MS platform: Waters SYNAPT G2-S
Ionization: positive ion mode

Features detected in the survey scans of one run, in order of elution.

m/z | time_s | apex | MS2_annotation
507.081 | 264 | 5.5e3 |
281.076 | 264 | 4.9e3 |
291.031 | 264 | 4.0e3 |
354.227 | 264 | 3.9e3 |
286.201 | 267 | 1.3e4 |
369.152 | 272 | 7.0e5 |
193.062 | 272 | 2.9e4 |
391.133 | 272 | 2.0e4 |
385.120 | 272 | 1.7e4 |
193.120 | 272 | 1.3e4 |
184.057 | 272 | 1.3e4 |
135.117 | 272 | 1.2e4 |
328.212 | 272 | 1.0e4 |
400.081 | 272 | 1.0e4 |
265.143 | 272 | 9.5e3 |
247.133 | 272 | 7.0e3 |
153.128 | 272 | 6.5e3 |
275.127 | 272 | 6.2e3 |
283.154 | 272 | 5.5e3 |
310.086 | 272 | 4.4e3 |
403.089 | 272 | 4.2e3 |
285.185 | 280 | 1.5e4 |
433.110 | 280 | 1.4e4 |
407.167 | 280 | 1.3e4 |
257.078 | 280 | 5.1e3 |
217.086 | 280 | 5.1e3 |
133.065 | 280 | 3.7e3 |
419.130 | 280 | 3.7e3 |
330.227 | 284 | 1.5e5 |
411.162 | 284 | 4.1e3 |
349.091 | 288 | 7.3e3 |
537.230 | 292 | 4.6e3 |
190.934 | 292 | 4.1e3 |
121.065 | 292 | 3.9e3 |
303.086 | 295 | 7.4e4 |
501.099 | 295 | 3.1e4 |
325.068 | 295 | 8.0e3 |
333.131 | 295 | 6.8e3 |
203.107 | 295 | 3.8e3 |
286.202 | 300 | 1.9e6 | C15H28NO4+
421.147 | 300 | 5.6e4 |
267.121 | 300 | 3.0e4 |
449.178 | 300 | 1.7e4 |
249.110 | 300 | 1.0e4 |
159.118 | 300 | 6.8e3 |
245.116 | 300 | 6.7e3 |
177.128 | 300 | 6.3e3 |
461.105 | 304 | 1.1e4 |
330.228 | 308 | 3.5e4 |
332.243 | 308 | 1.3e4 |
195.912 | 312 | 4.1e3 |
268.911 | 317 | 3.8e3 |
463.157 | 320 | 1.3e5 | C21H28NaO10+
151.076 | 320 | 2.8e4 |
240.065 | 320 | 1.1e4 |
265.142 | 320 | 5.6e3 |
247.133 | 324 | 1.0e4 |
137.988 | 324 | 4.5e3 |
403.136 | 328 | 4.3e3 |
115.055 | 328 | 4.0e3 |
113.964 | 328 | 4.0e3 |
363.144 | 332 | 2.7e4 | C19H23O7+
371.168 | 337 | 4.9e4 |
286.202 | 337 | 4.6e4 |
295.154 | 337 | 5.7e3 |
308.186 | 337 | 4.3e3 |
328.212 | 340 | 9.6e3 |
407.167 | 340 | 6.4e3 |
421.146 | 348 | 7.4e5 |
245.115 | 348 | 3.3e5 |
159.117 | 348 | 1.0e5 |
205.123 | 348 | 7.2e4 | C13H17O2+
117.071 | 348 | 3.4e4 |
443.128 | 348 | 1.4e4 |
369.152 | 348 | 1.2e4 |
267.122 | 348 | 1.1e4 |
129.069 | 348 | 7.0e3 |
131.086 | 348 | 6.9e3 |
115.055 | 348 | 6.9e3 |
147.081 | 348 | 6.4e3 |
452.076 | 348 | 5.5e3 |
299.128 | 348 | 4.6e3 |
303.195 | 352 | 2.4e4 |
285.185 | 352 | 2.0e4 |
411.162 | 352 | 1.0e4 |
341.121 | 352 | 7.7e3 |
298.201 | 352 | 4.0e3 |
330.227 | 357 | 1.2e5 |
288.217 | 357 | 4.0e4 |
333.131 | 357 | 3.9e4 |
293.138 | 357 | 1.4e4 |
469.204 | 357 | 1.3e4 |
374.253 | 357 | 5.7e3 |
191.107 | 357 | 4.1e3 |
435.198 | 361 | 7.4e3 |
463.157 | 361 | 7.1e3 |
180.103 | 361 | 6.9e3 |
165.091 | 361 | 6.9e3 |
203.107 | 361 | 6.3e3 |
247.133 | 361 | 4.7e3 |
229.122 | 361 | 4.3e3 |
435.162 | 361 | 4.1e3 |
201.128 | 361 | 3.7e3 |
310.202 | 366 | 1.6e6 | C17H28NO4+
251.128 | 366 | 4.1e4 |
308.185 | 366 | 1.9e4 |
273.110 | 366 | 1.4e4 |
332.183 | 366 | 1.1e4 |
455.188 | 366 | 6.7e3 |
149.097 | 366 | 5.6e3 |
453.209 | 366 | 4.9e3 |
385.147 | 366 | 3.5e3 |
300.217 | 369 | 1.3e6 |
159.118 | 369 | 1.0e6 | C12H15+
163.076 | 369 | 4.5e5 | C10H11O2+
205.123 | 369 | 4.1e5 | C13H17O2+
245.115 | 369 | 3.8e5 |
312.217 | 369 | 3.6e5 | C17H30NO4+
117.071 | 369 | 3.5e5 |
565.261 | 369 | 1.8e5 |
107.050 | 369 | 1.2e5 |
145.065 | 369 | 7.4e4 |
131.086 | 369 | 7.4e4 |
177.092 | 369 | 7.3e4 |
119.086 | 369 | 5.9e4 |
331.228 | 369 | 5.7e4 |
129.070 | 369 | 4.4e4 |
147.081 | 369 | 4.0e4 |
347.222 | 369 | 2.8e4 |
271.206 | 369 | 1.7e4 |
322.199 | 369 | 1.7e4 |
329.211 | 369 | 1.6e4 |
105.070 | 369 | 1.6e4 |
419.131 | 369 | 1.6e4 |
507.258 | 369 | 1.3e4 |
253.143 | 369 | 1.3e4 |
187.112 | 369 | 1.3e4 |
135.081 | 369 | 1.2e4 |
157.102 | 369 | 9.8e3 |
349.237 | 369 | 9.4e3 |
275.126 | 369 | 8.1e3 |
118.066 | 369 | 7.6e3 |
247.095 | 369 | 6.6e3 |
409.147 | 369 | 5.9e3 |
295.205 | 369 | 5.1e3 |
121.065 | 369 | 4.8e3 |
203.071 | 369 | 4.8e3 |
457.204 | 374 | 1.2e5 |
223.170 | 374 | 1.0e4 |
535.251 | 374 | 6.8e3 |
351.141 | 374 | 6.2e3 |
133.102 | 374 | 5.2e3 |
151.112 | 374 | 4.2e3 |
259.095 | 378 | 3.6e6 |
219.102 | 378 | 3.1e6 | C13H15O3+
191.107 | 378 | 2.2e6 | C12H15O2+
145.102 | 378 | 6.8e5 | C11H13+
173.097 | 378 | 2.9e5 |
115.055 | 378 | 9.4e4 |
155.086 | 378 | 8.4e4 |
563.246 | 378 | 4.8e4 |
411.162 | 378 | 4.3e4 |
128.063 | 378 | 4.1e4 |
153.070 | 378 | 1.5e4 |
143.086 | 378 | 1.4e4 |
152.062 | 378 | 9.0e3 |
235.131 | 378 | 8.6e3 |
121.102 | 378 | 6.2e3 |
297.168 | 378 | 5.3e3 |
360.274 | 378 | 5.1e3 |
141.070 | 378 | 4.8e3 |
281.137 | 378 | 4.6e3 |
358.259 | 381 | 5.8e4 |
177.128 | 381 | 1.8e4 |
253.195 | 381 | 1.6e4 |
365.121 | 381 | 1.5e4 |
288.159 | 381 | 1.3e4 |
289.220 | 381 | 1.2e4 |
189.091 | 381 | 1.2e4 |
505.240 | 381 | 1.2e4 |
342.228 | 381 | 7.3e3 |
285.183 | 381 | 7.2e3 |
435.199 | 381 | 4.6e3 |
233.117 | 381 | 4.4e3 |
291.120 | 381 | 3.8e3 |
123.117 | 381 | 3.6e3 |
267.123 | 386 | 1.3e4 |
199.022 | 386 | 8.7e3 |
354.228 | 386 | 4.5e3 |
287.201 | 390 | 3.9e4 |
344.243 | 390 | 2.6e4 |
503.225 | 390 | 2.4e4 |
400.269 | 390 | 1.5e4 |
549.266 | 390 | 1.2e4 |
413.178 | 390 | 1.1e4 |
401.214 | 390 | 9.4e3 |
353.157 | 390 | 7.8e3 |
349.199 | 390 | 6.8e3 |
269.190 | 390 | 4.7e3 |
481.204 | 390 | 3.9e3 |
453.172 | 390 | 3.5e3 |
302.233 | 395 | 3.9e5 |
293.173 | 395 | 1.8e4 |
231.141 | 395 | 1.6e4 |
177.092 | 395 | 1.3e4 |
529.260 | 395 | 1.1e4 |
275.164 | 395 | 7.6e3 |
135.117 | 395 | 6.7e3 |
567.204 | 398 | 2.9e5 | C25H36NaO13+
583.176 | 398 | 1.4e4 |
439.194 | 398 | 6.5e3 |
314.233 | 403 | 9.8e5 |
356.243 | 403 | 4.2e4 |
295.151 | 403 | 1.8e4 |
430.295 | 403 | 9.3e3 |
277.142 | 403 | 8.2e3 |
105.070 | 403 | 8.1e3 |
326.232 | 403 | 5.4e3 |
130.051 | 403 | 4.6e3 |
138.056 | 403 | 4.4e3 |
204.087 | 403 | 4.3e3 |
355.263 | 407 | 1.7e5 |
338.232 | 407 | 1.3e5 |
373.273 | 407 | 3.4e4 | C24H37O3+
451.193 | 407 | 1.6e4 |
337.252 | 407 | 9.7e3 |
149.097 | 407 | 7.3e3 |
121.102 | 407 | 5.9e3 |
151.076 | 407 | 4.5e3 |
217.159 | 407 | 3.9e3 |
358.258 | 410 | 4.1e5 |
316.248 | 410 | 4.0e4 |
355.173 | 410 | 2.1e4 |
219.174 | 410 | 1.7e4 |
165.091 | 410 | 1.2e4 |
391.135 | 410 | 1.2e4 |
291.158 | 410 | 8.3e3 |
321.167 | 410 | 6.9e3 |
319.190 | 410 | 6.7e3 |
435.198 | 410 | 5.7e3 |
380.242 | 410 | 4.2e3 |
377.155 | 410 | 4.0e3 |
403.136 | 415 | 1.7e5 |
159.117 | 415 | 1.7e4 |
441.208 | 415 | 1.2e4 |
205.122 | 415 | 4.0e3 |
328.248 | 419 | 2.4e5 |
369.151 | 419 | 2.4e4 |
340.248 | 419 | 2.0e4 |
251.128 | 419 | 1.1e4 |
261.110 | 419 | 9.6e3 |
485.235 | 419 | 8.5e3 |
414.300 | 419 | 8.1e3 |
651.371 | 419 | 5.4e3 |
255.211 | 424 | 4.0e4 |
489.245 | 424 | 2.0e4 |
437.214 | 424 | 1.7e4 |
393.151 | 424 | 9.0e3 |
413.178 | 424 | 8.5e3 |
479.223 | 424 | 5.0e3 |
229.120 | 427 | 2.8e4 |
391.173 | 427 | 2.3e4 |
421.124 | 427 | 1.4e4 |
384.274 | 427 | 1.3e4 |
353.248 | 427 | 9.6e3 |
310.141 | 427 | 7.3e3 |
288.160 | 427 | 5.6e3 |
251.102 | 427 | 4.8e3 |
260.094 | 427 | 4.3e3 |
371.258 | 427 | 4.2e3 |
405.152 | 432 | 3.5e5 |
365.160 | 432 | 8.4e4 |
161.133 | 432 | 7.8e4 |
787.313 | 432 | 4.1e4 |
211.063 | 432 | 1.4e4 |
427.133 | 432 | 1.1e4 |
361.094 | 432 | 4.9e3 |
387.141 | 432 | 4.6e3 |
301.143 | 432 | 3.5e3 |
342.264 | 436 | 3.2e4 |
357.279 | 436 | 1.9e4 |
513.267 | 439 | 6.5e3 |
289.141 | 439 | 4.1e3 |
355.263 | 444 | 9.8e4 |
431.277 | 444 | 3.8e4 |
261.184 | 444 | 4.6e3 |
419.203 | 447 | 3.8e3 |
237.149 | 452 | 8.8e3 |
416.316 | 452 | 5.0e3 |
309.204 | 452 | 4.0e3 |
449.251 | 456 | 6.8e3 |
337.235 | 480 | 4.8e3 |
337.105 | 484 | 1.7e4 |
307.188 | 484 | 5.6e3 |
359.241 | 492 | 3.0e4 |
332.331 | 492 | 1.9e4 |
339.251 | 495 | 3.7e3 |
360.362 | 516 | 6.4e3 |
365.136 | 520 | 4.9e4 |
335.219 | 520 | 4.8e3 |
139.989 | 520 | 4.3e3 |
381.110 | 520 | 4.1e3 |
335.125 | 523 | 1.5e5 |
351.099 | 523 | 4.4e4 |
313.235 | 523 | 8.2e3 |
301.141 | 528 | 2.2e4 |
502.291 | 528 | 5.6e3 |
551.354 | 544 | 1.2e4 |
463.303 | 544 | 5.6e3 |
313.214 | 544 | 5.0e3 |
419.277 | 544 | 4.6e3 |
375.251 | 548 | 4.8e3 |
331.225 | 548 | 4.6e3 |
350.266 | 551 | 9.6e3 |
363.251 | 551 | 4.0e3 |
297.240 | 556 | 1.8e4 |
341.266 | 556 | 8.1e3 |
327.230 | 573 | 3.6e3 |
311.256 | 576 | 4.6e4 |
256.264 | 576 | 1.9e4 |
355.282 | 576 | 1.8e4 |
337.235 | 576 | 6.6e3 |
399.308 | 580 | 1.2e4 |
443.334 | 580 | 7.6e3 |
270.279 | 580 | 5.2e3 |
170.097 | 588 | 7.0e3 | C12H12N+
325.272 | 593 | 1.4e4 |
369.298 | 593 | 5.5e3 |
550.627 | 601 | 8.9e3 |
173.079 | 605 | 7.6e3 |
229.141 | 633 | 5.2e3 |
413.266 | 641 | 2.0e4 |
393.297 | 641 | 1.3e4 |
429.240 | 641 | 1.2e4 |
457.271 | 669 | 3.7e3 |
441.297 | 673 | 4.5e3 |
217.105 | 705 | 6.6e3 |
610.183 | 742 | 1.3e4 |
631.112 | 742 | 3.6e3 |
569.362 | 748 | 9.0e3 |
684.200 | 761 | 4.4e3 |
553.368 | 765 | 1.0e4 |
685.434 | 776 | 4.1e3 |
701.407 | 776 | 3.6e3 |
215.126 | 781 | 3.8e3 |
102.128 | 789 | 3.7e3 |
128.144 | 793 | 3.8e3 |
226.952 | 798 | 1.6e4 |
242.926 | 798 | 1.3e4 |
362.926 | 798 | 7.7e3 |
378.900 | 798 | 7.6e3 |
446.887 | 798 | 7.1e3 |
430.914 | 798 | 6.9e3 |
158.965 | 798 | 6.5e3 |
258.900 | 798 | 6.2e3 |
103.956 | 798 | 4.9e3 |
394.874 | 798 | 4.1e3 |
718.835 | 798 | 3.8e3 |
786.820 | 798 | 3.6e3 |
462.861 | 798 | 3.6e3 |
124.087 | 801 | 3.9e4 |
247.167 | 801 | 2.2e4 |
118.087 | 801 | 1.8e4 |
230.141 | 801 | 8.6e3 |
371.162 | 801 | 4.9e3 |
125.083 | 801 | 4.3e3 |
271.167 | 801 | 3.5e3 |
139.988 | 805 | 7.5e4 |
115.965 | 805 | 1.9e4 |
117.960 | 805 | 6.5e3 |
102.955 | 805 | 5.1e3 |
131.930 | 810 | 5.6e3 |
184.886 | 810 | 4.6e3 |
141.959 | 818 | 5.2e3 |
113.964 | 821 | 2.4e4 |
137.988 | 833 | 1.8e4 |
